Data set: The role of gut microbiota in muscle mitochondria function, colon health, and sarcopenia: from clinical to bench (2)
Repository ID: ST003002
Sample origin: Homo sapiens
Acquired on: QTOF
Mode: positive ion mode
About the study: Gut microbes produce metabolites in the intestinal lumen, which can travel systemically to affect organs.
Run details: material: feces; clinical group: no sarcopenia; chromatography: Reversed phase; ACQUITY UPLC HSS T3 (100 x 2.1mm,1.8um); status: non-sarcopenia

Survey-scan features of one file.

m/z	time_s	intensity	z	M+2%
959.959	12	2.9e2	-	-
158.964	12	3.1e2	-	-
130.160	20	2.6e2	-	-
959.959	21	2.4e2	-	-
158.964	26	3.2e2	-	-
130.159	36	3.1e2	-	-
158.964	40	3.4e2	-	-
205.191	41	9.0e2	-	-
329.006	41	8.0e2	-	-
422.962	41	5.9e2	-	-
436.941	41	4.8e2	-	-
130.123	41	4.0e2	-	-
294.928	42	1.1e3	-	-
426.983	42	1.0e3	-	-
327.904	42	9.2e2	-	-
285.894	42	6.0e2	-	-
120.966	42	4.8e2	-	-
139.915	42	4.5e2	-	-
316.920	42	1.1e3	-	-
618.915	42	1.0e3	-	-
682.945	42	7.8e2	-	-
698.919	42	7.1e2	-	-
508.986	42	6.8e2	-	-
202.969	42	6.8e2	-	-
138.938	42	5.7e2	-	-
666.971	42	5.4e2	-	-
534.917	42	4.6e2	-	-
380.925	42	4.3e2	-	-
606.961	42	3.8e2	-	-
474.906	43	8.5e2	-	-
556.908	43	8.3e2	-	-
460.930	43	7.0e2	-	-
234.916	43	5.3e2	-	-
398.923	43	3.4e2	-	-
112.896	44	9.0e2	-	-
198.053	46	7.7e2	-	-
200.068	46	6.9e2	-	-
280.950	47	9.7e2	-	-
458.931	47	8.0e2	-	-
264.024	48	6.1e2	-	-
107.126	48	5.0e2	-	-
140.995	48	4.7e2	-	-
309.225	49	4.7e2	-	-
184.073	49	3.3e2	-	-
213.123	49	1.1e3	-	-
242.043	49	1.0e3	-	-
226.069	49	8.5e2	-	-
116.107	49	5.6e2	-	-
381.079	49	5.1e2	-	-
319.160	50	1.1e3	-	-
131.118	50	9.8e2	-	-
123.055	50	6.9e2	-	-
162.113	50	6.9e2	-	-
116.071	50	6.3e2	-	-
227.138	50	6.2e2	-	-
239.140	50	3.6e2	-	-
509.144	50	3.4e2	-	-
55.055	50	9.3e2	-	-
246.181	50	8.5e2	-	-
194.118	50	8.5e2	-	-
87.044	50	7.8e2	-	-
103.040	50	5.1e2	-	-
241.155	51	9.8e2	-	-
210.112	51	9.1e2	-	-
187.180	51	5.9e2	-	-
85.029	51	3.1e2	-	-
274.140	51	9.5e2	-	-
204.134	51	8.9e2	-	-
360.166	51	6.4e2	-	-
128.107	51	4.8e2	-	-
436.190	51	4.6e2	-	-
345.058	52	8.0e2	-	-
365.080	52	6.7e2	-	-
507.110	52	5.7e2	-	-
317.039	53	7.8e2	-	-
117.023	53	8.9e2	-	-
307.015	53	8.7e2	-	-
523.048	53	5.7e2	-	-
227.008	53	4.9e2	-	-
525.046	53	4.1e2	-	-
75.483	53	3.5e2	-	-
476.989	54	1.0e3	-	-
539.025	54	9.8e2	1	47
226.010	54	5.6e2	-	-
242.986	54	5.2e2	-	-
445.033	54	5.0e2	-	-
71.953	54	2.8e2	-	-
338.967	54	9.2e2	-	-
555.003	54	7.2e2	-	-
147.149	54	6.6e2	-	-
274.967	54	5.3e2	-	-
50.973	54	3.6e2	-	-
244.017	54	3.5e2	-	-
84.996	54	3.1e2	-	-
119.002	54	2.7e2	-	-
420.969	54	2.5e2	-	-
51.477	55	9.9e2	-	-
102.970	55	7.0e2	-	-
262.982	55	6.0e2	-	-
75.982	55	4.8e2	-	-
158.165	55	4.4e2	-	-
124.024	55	4.0e2	-	-
245.011	55	3.3e2	-	-
185.165	55	6.9e2	-	-
130.513	55	6.2e2	-	-
91.505	55	4.5e2	-	-
84.959	55	4.4e2	-	-
174.160	55	4.2e2	-	-
247.004	55	3.4e2	-	-
73.976	56	7.0e2	-	-
179.964	56	7.1e2	-	-
320.047	56	4.8e2	-	-
62.991	56	4.5e2	-	-
292.996	56	3.9e2	-	-
196.957	56	3.7e2	-	-
216.978	56	3.5e2	-	-
102.999	56	3.0e2	-	-
122.002	57	9.4e2	-	-
138.000	57	8.6e2	-	-
98.497	57	8.3e2	-	-
75.479	57	4.2e2	-	-
304.070	57	4.1e2	-	-
91.481	57	4.6e2	-	-
132.138	57	4.4e2	-	-
230.959	57	4.0e2	-	-
288.115	57	3.6e2	-	-
148.133	58	6.6e2	-	-
213.123	58	6.5e2	-	-
214.981	58	6.1e2	-	-
206.165	58	5.6e2	-	-
116.107	58	5.4e2	-	-
399.144	58	5.1e2	-	-
335.990	58	4.5e2	-	-
319.161	58	4.2e2	-	-
99.991	58	3.6e2	-	-
378.175	58	9.1e2	-	-
246.181	58	8.2e2	-	-
210.112	58	8.1e2	-	-
140.071	58	6.9e2	-	-
113.083	58	6.3e2	-	-
114.067	58	5.5e2	-	-
138.091	58	5.3e2	-	-
175.144	58	5.0e2	-	-
56.050	58	5.0e2	-	-
367.953	58	3.9e2	-	-
71.061	59	9.6e2	-	-
124.040	59	5.9e2	-	-
226.070	59	5.8e2	-	-
88.087	59	5.8e2	-	-
85.052	59	5.4e2	-	-
137.503	59	5.3e2	-	-
200.128	59	5.2e2	-	-
257.150	59	4.2e2	-	-
201.159	59	4.2e2	-	-
288.144	59	3.3e2	-	-
55.055	59	1.0e3	-	-
122.073	59	9.2e2	-	-
65.994	59	7.5e2	-	-
141.066	59	7.5e2	-	-
83.050	59	5.6e2	-	-
125.071	59	5.4e2	-	-
301.150	59	5.2e2	-	-
135.091	59	5.2e2	-	-
95.061	59	4.5e2	-	-
249.980	59	3.8e2	-	-
154.097	60	1.1e3	-	-
61.011	60	1.0e3	-	-
209.965	60	8.7e2	-	-
194.962	60	7.6e2	-	-
270.975	60	7.5e2	-	-
150.951	60	7.2e2	-	-
265.111	60	6.8e2	-	-
148.972	60	3.5e2	-	-
78.014	60	4.7e2	-	-
153.102	60	4.4e2	-	-
223.021	60	4.2e2	-	-
142.122	60	4.2e2	-	-
150.091	61	6.1e2	-	-
117.054	61	6.0e2	-	-
183.113	61	4.7e2	-	-
62.019	61	4.0e2	-	-
224.128	61	3.6e2	-	-
108.081	61	6.5e2	-	-
123.092	61	6.2e2	-	-
260.148	61	3.7e2	-	-
294.164	61	3.3e2	-	-
104.993	62	3.1e2	-	-
85.029	62	3.0e2	-	-
270.133	62	2.7e2	-	-
360.165	62	8.9e2	-	-
149.107	62	5.4e2	-	-
98.470	62	3.8e2	-	-
195.115	62	3.6e2	-	-
290.134	62	3.3e2	-	-
152.107	63	6.8e2	-	-
176.139	63	6.3e2	-	-
203.139	63	4.8e2	-	-
137.107	63	3.4e2	-	-
342.153	64	4.5e2	-	-
157.133	64	4.1e2	-	-
112.051	65	7.5e2	-	-
139.050	65	3.5e2	-	-
173.164	66	6.9e2	-	-
213.160	66	6.7e2	-	-
96.044	66	5.4e2	-	-
189.124	67	6.9e2	-	-
185.128	67	5.6e2	-	-
200.175	67	5.5e2	-	-
158.092	67	1.0e3	-	-
133.032	67	1.0e3	-	-
104.053	67	5.8e2	-	-
94.041	67	3.8e2	-	-
194.081	67	3.7e2	-	-
203.139	68	1.1e3	-	-
216.134	68	1.0e3	-	-
344.179	68	9.0e2	-	-
119.036	68	8.5e2	-	-
226.108	68	8.0e2	-	-
227.139	68	7.1e2	-	-
245.151	68	7.1e2	-	-
173.140	68	6.9e2	-	-
240.123	68	6.7e2	-	-
215.139	68	6.4e2	-	-
219.134	68	6.4e2	-	-
272.117	68	6.2e2	-	-
168.065	68	6.2e2	-	-
270.098	68	5.5e2	-	-
314.122	68	5.0e2	-	-
241.129	68	5.0e2	-	-
310.212	68	4.3e2	-	-
235.118	68	8.9e2	-	-
123.044	68	8.5e2	-	-
302.133	68	8.4e2	-	-
112.087	68	8.1e2	-	-
288.194	68	7.6e2	-	-
378.175	68	7.2e2	-	-
220.119	68	7.0e2	-	-
203.176	68	7.0e2	-	-
283.138	68	6.6e2	-	-
200.101	68	6.4e2	-	-
144.102	68	6.2e2	-	-
267.135	68	5.7e2	-	-
318.164	68	4.9e2	-	-
110.035	68	4.8e2	-	-
306.164	68	4.8e2	-	-
154.086	68	4.7e2	-	-
290.133	68	4.5e2	-	-
316.149	68	4.4e2	-	-
375.186	68	4.3e2	-	-
224.092	68	4.2e2	-	-
287.134	68	4.1e2	-	-
347.094	68	4.1e2	-	-
258.108	68	4.0e2	-	-
288.147	68	3.9e2	-	-
259.146	68	3.8e2	-	-
325.141	68	3.6e2	-	-
69.070	69	1.0e3	-	-
329.084	69	7.6e2	-	-
166.087	69	7.3e2	-	-
289.140	69	7.3e2	-	-
116.053	69	7.1e2	-	-
255.106	69	6.2e2	-	-
116.070	69	6.2e2	-	-
233.150	69	6.1e2	-	-
491.135	69	4.4e2	-	-
126.066	69	4.0e2	-	-
290.160	69	3.9e2	-	-
246.137	69	3.9e2	-	-
130.086	69	3.8e2	-	-
152.107	69	3.8e2	-	-
311.123	69	3.5e2	-	-
288.113	69	3.5e2	-	-
114.066	69	2.7e2	-	-
181.098	69	5.4e2	-	-
113.035	69	5.0e2	-	-
258.181	69	4.8e2	-	-
130.049	69	4.3e2	-	-
216.206	69	4.2e2	-	-
84.045	69	4.0e2	-	-
302.161	69	3.3e2	-	-
180.101	70	9.2e2	-	-
266.138	70	8.0e2	-	-
237.086	70	7.1e2	-	-
221.128	70	5.7e2	-	-
164.107	70	4.6e2	-	-
245.124	70	4.4e2	-	-
363.126	70	4.4e2	-	-
284.151	70	3.6e2	-	-
143.118	70	3.3e2	-	-
184.106	70	3.2e2	-	-
71.513	70	3.0e2	-	-
227.067	70	6.1e2	-	-
247.129	70	4.3e2	-	-
229.119	70	3.7e2	-	-
198.113	70	3.4e2	-	-
168.102	70	3.4e2	-	-
124.056	70	3.1e2	-	-
77.039	71	1.1e3	-	-
216.100	71	6.7e2	-	-
177.992	71	4.9e2	-	-
213.123	71	4.1e2	-	-
226.069	71	4.1e2	-	-
253.119	71	4.0e2	-	-
141.040	71	8.1e2	-	-
320.207	71	7.5e2	-	-
171.966	71	3.6e2	-	-
140.070	71	3.5e2	-	-
301.149	71	3.3e2	-	-
326.124	71	3.2e2	-	-
418.180	72	4.1e2	-	-
344.169	72	3.1e2	-	-
324.095	72	2.8e2	-	-
300.119	72	8.8e2	-	-
142.122	72	6.9e2	-	-
282.120	72	5.3e2	-	-
343.158	72	5.2e2	-	-
158.081	72	5.0e2	-	-
204.087	72	4.3e2	-	-
297.145	72	3.2e2	-	-
300.153	73	8.6e2	-	-
198.160	73	7.8e2	-	-
331.099	73	6.7e2	-	-
346.160	73	5.2e2	-	-
226.155	73	9.2e2	-	-
209.129	73	5.6e2	-	-
87.045	73	3.6e2	-	-
367.160	73	3.0e2	-	-
133.032	74	5.4e2	-	-
167.071	74	4.8e2	-	-
186.054	74	4.6e2	-	-
304.115	74	4.3e2	-	-
225.074	74	3.6e2	-	-
185.165	74	3.3e2	-	-
310.130	74	2.3e2	-	-
235.991	74	1.0e3	-	-
166.072	74	8.0e2	-	-
427.181	74	5.1e2	-	-
284.119	74	4.9e2	-	-
187.155	74	4.5e2	-	-
198.075	74	4.2e2	-	-
265.119	74	3.8e2	-	-
308.122	74	3.6e2	-	-
205.049	74	3.6e2	-	-
218.059	74	2.8e2	-	-
340.148	75	7.6e2	-	-
202.033	75	4.6e2	-	-
252.123	75	4.2e2	-	-
128.071	75	3.9e2	-	-
225.124	75	3.4e2	-	-
356.123	75	3.3e2	-	-
141.989	75	3.0e2	-	-
178.090	75	8.2e2	-	-
274.106	75	7.9e2	-	-
208.097	75	7.4e2	-	-
326.158	75	4.3e2	-	-
113.994	75	4.2e2	-	-
296.148	75	3.4e2	-	-
280.107	75	3.3e2	-	-
250.105	75	3.1e2	-	-
217.155	76	1.0e3	-	-
221.027	76	5.2e2	-	-
190.144	76	3.6e2	-	-
226.108	76	7.5e2	-	-
224.128	76	5.2e2	-	-
292.104	76	4.4e2	-	-
198.112	76	3.5e2	-	-
339.155	76	3.4e2	-	-
370.150	76	3.0e2	-	-
185.997	77	1.1e3	-	-
375.212	77	8.9e2	-	-
272.123	77	6.2e2	-	-
227.068	77	4.4e2	-	-
204.101	77	4.2e2	-	-
96.044	77	3.9e2	-	-
240.127	77	3.5e2	-	-
234.098	77	3.5e2	-	-
68.994	77	3.2e2	-	-
88.076	77	1.0e3	-	-
91.055	77	1.0e3	-	-
298.129	77	9.7e2	-	-
413.166	77	8.2e2	-	-
173.066	77	7.0e2	-	-
267.057	77	6.0e2	-	-
285.154	77	5.1e2	-	-
204.008	77	4.3e2	-	-
269.090	77	4.0e2	-	-
95.086	77	3.7e2	-	-
208.071	77	3.4e2	-	-
291.070	78	5.8e2	-	-
326.196	78	5.5e2	-	-
82.015	78	5.0e2	-	-
103.055	78	4.1e2	-	-
123.081	78	3.2e2	-	-
295.166	78	3.0e2	-	-
170.092	78	2.6e2	-	-
74.060	78	9.5e2	-	-
81.070	78	6.7e2	-	-
311.073	78	4.9e2	-	-
332.180	78	4.2e2	-	-
185.092	78	3.0e2	-	-
